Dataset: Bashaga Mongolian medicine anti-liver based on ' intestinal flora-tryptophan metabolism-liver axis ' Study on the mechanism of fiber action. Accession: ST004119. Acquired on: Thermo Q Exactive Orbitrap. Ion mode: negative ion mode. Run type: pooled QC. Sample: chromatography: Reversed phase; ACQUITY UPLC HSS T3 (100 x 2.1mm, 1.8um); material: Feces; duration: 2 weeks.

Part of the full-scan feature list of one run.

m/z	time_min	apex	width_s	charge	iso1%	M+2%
161.9247	0.34	3.8e4	50	-	-	-
116.9229	0.52	4.0e4	24	-	-	-
237.8390	0.63	2.9e4	30	-	-	-
393.7957	0.70	6.5e4	50	-	-	-
263.8662	0.73	4.8e4	50	-	-	-
245.9042	0.73	3.9e4	41	-	-	-
116.9233	0.73	3.5e4	30	-	-	-
184.8812	0.73	2.8e4	20	-	-	-
337.8766	0.77	2.8e4	26	-	-	-
245.0429	0.77	2.7e4	22	-	-	-
316.8170	0.77	2.7e4	15	-	-	-
395.7922	0.77	2.5e4	24	-	-	-
246.8951	0.81	5.2e4	47	-	-	-
188.9323	0.81	2.9e4	15	-	-	-
279.8609	0.84	2.8e4	11	-	-	-
102.9322	0.84	2.8e4	15	-	-	-
146.9376	0.88	5.1e5	56	-	-	-
102.9475	0.88	1.1e5	56	-	-	-
248.8935	0.88	3.1e4	45	-	-	-
241.8987	0.92	3.8e5	52	-	-	-
292.8962	0.95	2.9e5	8	-	-	-
247.8989	0.95	1.8e5	6	-	-	-
389.8866	0.99	5.0e5	8	-	-	-
503.8673	0.99	2.6e5	8	-	-	-
184.9026	0.99	2.5e5	8	-	-	-
420.9204	0.99	2.3e5	8	1	23	-
278.9151	0.99	2.0e5	8	-	-	-
150.9459	0.99	1.5e5	8	-	-	-
489.9161	1.02	4.5e5	8	-	-	-
298.8828	1.02	3.9e5	15	-	-	-
322.9167	1.02	3.9e5	8	-	-	-
281.9173	1.02	3.9e5	8	-	-	-
270.9432	1.02	3.8e5	8	-	-	-
148.9486	1.02	3.4e5	12	-	-	-
375.9347	1.02	3.4e5	8	-	-	-
304.9083	1.02	3.2e5	12	-	-	-
266.9249	1.02	3.0e5	8	-	-	-
376.9102	1.02	3.0e5	8	-	-	-
378.9076	1.02	2.9e5	8	-	-	-
316.8942	1.02	2.7e5	8	-	-	-
147.9726	1.02	2.6e5	10	-	-	-
164.9629	1.02	2.5e5	8	-	-	-
344.8889	1.02	2.3e5	8	-	-	-
280.9212	1.02	2.0e5	8	-	-	-
384.9238	1.02	1.9e5	8	-	-	-
307.9240	1.02	1.9e5	8	-	-	-
310.9342	1.02	1.8e5	8	-	-	-
321.8990	1.02	1.8e5	8	-	-	-
131.9775	1.02	1.6e5	8	-	-	-
361.8919	1.02	1.5e5	8	-	-	-
299.8846	1.02	1.5e5	8	-	-	-
606.8766	1.02	1.4e5	8	-	-	-
165.9389	1.02	1.4e5	8	-	-	-
422.8859	1.02	1.3e5	8	-	-	-
102.9874	1.02	8.5e4	15	-	-	-
131.9833	1.05	4.3e5	12	-	-	-
156.9619	1.05	3.5e5	10	-	-	-
234.9349	1.05	3.1e5	6	-	-	-
216.9687	1.05	2.6e5	10	-	-	-
236.9320	1.05	2.2e5	10	-	-	-
458.8695	1.05	2.2e5	8	-	-	-
292.9297	1.05	2.1e5	8	-	-	-
148.9679	1.05	1.7e5	8	-	-	-
300.9538	1.05	1.7e5	6	-	-	-
276.9139	1.05	1.7e5	10	-	-	-
306.9089	1.05	1.5e5	12	-	-	-
178.9482	1.05	8.3e4	17	-	-	-
118.9650	1.05	5.9e4	17	-	-	-
116.9196	1.09	2.7e5	12	-	-	-
113.9250	1.09	1.4e5	15	-	-	-
265.9497	1.09	1.0e5	13	-	-	-
243.9560	1.12	4.2e5	9	-	-	-
345.8892	1.12	1.3e5	13	-	-	-
216.9371	1.12	8.6e4	9	-	-	-
411.8790	1.16	5.2e5	9	-	-	-
248.9603	1.16	4.2e5	9	-	-	-
190.9278	1.16	3.5e5	9	-	-	-
366.8678	1.16	2.4e5	9	-	-	-
382.8421	1.16	2.1e5	9	-	-	-
179.9356	1.16	1.0e5	9	-	-	-
266.9325	1.16	9.7e4	13	-	-	-
173.1037	1.20	3.7e5	11	-	-	-
146.9650	1.23	3.5e5	9	-	-	-
162.9391	1.23	2.6e5	9	-	-	-
118.9296	1.23	1.7e5	8	-	-	-
307.1513	1.23	1.0e5	13	-	-	-
119.9458	1.27	2.6e5	8	-	-	-
306.9990	1.30	4.9e5	10	-	-	-
132.0291	1.30	4.8e5	10	-	-	-
175.0716	1.30	4.4e5	10	-	-	-
122.8930	1.30	4.3e5	12	-	-	-
219.8450	1.30	4.3e5	10	-	-	-
317.1465	1.30	4.2e5	12	-	-	-
202.0715	1.30	3.6e5	21	-	-	-
270.9108	1.30	3.4e5	8	-	-	-
127.8690	1.30	3.3e5	8	-	-	-
289.1406	1.30	3.2e5	10	-	-	-
132.8990	1.30	3.1e5	10	-	-	-
253.0563	1.30	3.0e5	10	-	-	-
334.1256	1.30	2.8e5	10	-	-	-
203.7985	1.30	2.8e5	8	-	-	-
154.0169	1.30	2.7e5	8	-	-	-
302.1357	1.30	2.6e5	12	-	-	-
333.0594	1.30	2.5e5	10	-	-	-
157.0609	1.30	2.3e5	8	-	-	-
177.8439	1.30	2.3e5	8	-	-	-
202.0828	1.30	2.2e5	8	-	-	-
319.1148	1.30	2.1e5	10	-	-	-
179.8410	1.30	2.0e5	6	-	-	-
161.8488	1.30	1.9e5	6	-	-	-
261.9787	1.30	1.7e5	10	-	-	-
451.0182	1.30	1.6e5	10	-	-	-
260.1252	1.30	1.5e5	8	-	-	-
159.8591	1.30	1.5e5	8	-	-	-
355.1183	1.30	1.4e5	6	-	-	-
242.0797	1.30	1.2e5	8	-	-	-
390.1518	1.30	1.2e5	8	-	-	-
143.8640	1.30	1.1e5	6	-	-	-
241.7931	1.30	1.1e5	8	-	-	-
287.1362	1.30	1.0e5	14	-	-	-
235.9415	1.33	5.1e5	8	-	-	-
196.0278	1.33	4.5e5	12	-	-	-
217.0474	1.33	4.1e5	8	-	-	-
231.0176	1.33	3.9e5	8	-	-	-
182.0120	1.33	3.8e5	10	-	-	-
114.9329	1.33	3.2e5	127	-	-	-
270.9588	1.33	2.9e5	10	-	-	-
157.8620	1.33	2.8e5	8	-	-	-
256.0492	1.33	2.5e5	8	-	-	-
232.0936	1.33	2.2e5	8	-	-	-
204.0872	1.33	2.1e5	12	-	-	-
242.0515	1.33	2.1e5	10	-	-	-
229.0462	1.33	2.1e5	6	-	-	-
313.9498	1.33	2.0e5	8	-	-	-
183.9698	1.33	2.0e5	8	-	-	-
181.0710	1.33	1.9e5	15	-	-	-
243.0619	1.33	1.8e5	10	-	-	-
197.7975	1.33	1.8e5	8	-	-	-
261.0728	1.33	1.8e5	8	-	-	-
240.0180	1.33	1.8e5	12	-	-	-
321.1303	1.33	1.8e5	16	-	-	-
236.0341	1.33	1.8e5	8	-	-	-
236.0773	1.33	1.8e5	6	-	-	-
102.0547	1.33	1.7e5	8	-	-	-
167.9963	1.33	1.7e5	8	-	-	-
446.1777	1.33	1.6e5	8	-	-	-
259.0223	1.33	1.5e5	8	-	-	-
286.0603	1.33	1.5e5	8	-	-	-
210.0436	1.33	1.5e5	14	-	-	-
162.0763	1.33	1.4e5	10	-	-	-
124.8900	1.33	1.4e5	10	-	-	-
280.1038	1.33	1.2e5	6	-	-	-
276.0296	1.33	1.2e5	10	-	-	-
164.9264	1.33	1.1e5	15	-	-	-
200.0558	1.33	1.1e5	12	-	-	-
298.1144	1.33	1.1e5	10	-	-	-
240.0544	1.33	1.0e5	12	-	-	-
272.0078	1.33	1.0e5	8	-	-	-
315.9801	1.33	9.5e4	8	-	-	-
248.9707	1.37	4.9e5	8	-	-	-
152.9948	1.37	4.5e5	8	-	-	-
152.9853	1.37	4.2e5	17	-	-	-
187.0185	1.37	4.1e5	8	-	-	-
180.0328	1.37	4.1e5	8	-	-	-
157.0133	1.37	4.0e5	12	-	-	-
155.8646	1.37	3.5e5	10	-	-	-
272.0544	1.37	3.3e5	8	-	-	-
178.0712	1.37	2.6e5	10	-	-	-
210.0073	1.37	2.5e5	14	-	-	-
408.0002	1.37	2.3e5	6	-	-	-
231.0982	1.37	2.3e5	6	-	-	-
364.0104	1.37	2.3e5	8	-	-	-
168.9804	1.37	2.2e5	12	-	-	-
223.0455	1.37	2.1e5	8	-	-	-
244.1666	1.37	2.1e5	14	-	-	-
277.9730	1.37	2.0e5	10	-	-	-
285.0287	1.37	2.0e5	8	-	-	-
195.0074	1.37	2.0e5	8	-	-	-
412.0307	1.37	1.9e5	8	-	-	-
321.9626	1.37	1.9e5	12	-	-	-
381.1085	1.37	1.7e5	12	-	-	-
242.0339	1.37	1.7e5	8	-	-	-
355.0884	1.37	1.6e5	16	-	-	-
116.0341	1.37	1.6e5	8	-	-	-
183.8779	1.37	1.6e5	10	-	-	-
317.9002	1.37	1.5e5	10	-	-	-
122.9746	1.37	1.4e5	8	-	-	-
148.9087	1.37	1.3e5	8	-	-	-
221.0232	1.37	1.3e5	10	-	-	-
292.9608	1.37	1.1e5	10	-	-	-
330.1308	1.37	1.1e5	8	-	-	-
317.0548	1.37	9.9e4	10	-	-	-
136.9087	1.37	9.9e4	8	-	-	-
379.0206	1.37	5.2e4	8	-	-	-
138.9696	1.40	4.0e5	8	-	-	-
237.9335	1.40	4.0e5	8	-	-	-
199.0275	1.40	2.5e5	8	-	-	-
210.9914	1.40	2.2e5	12	-	-	-
201.9200	1.40	2.2e5	12	-	-	-
221.0772	1.40	1.9e5	8	-	-	-
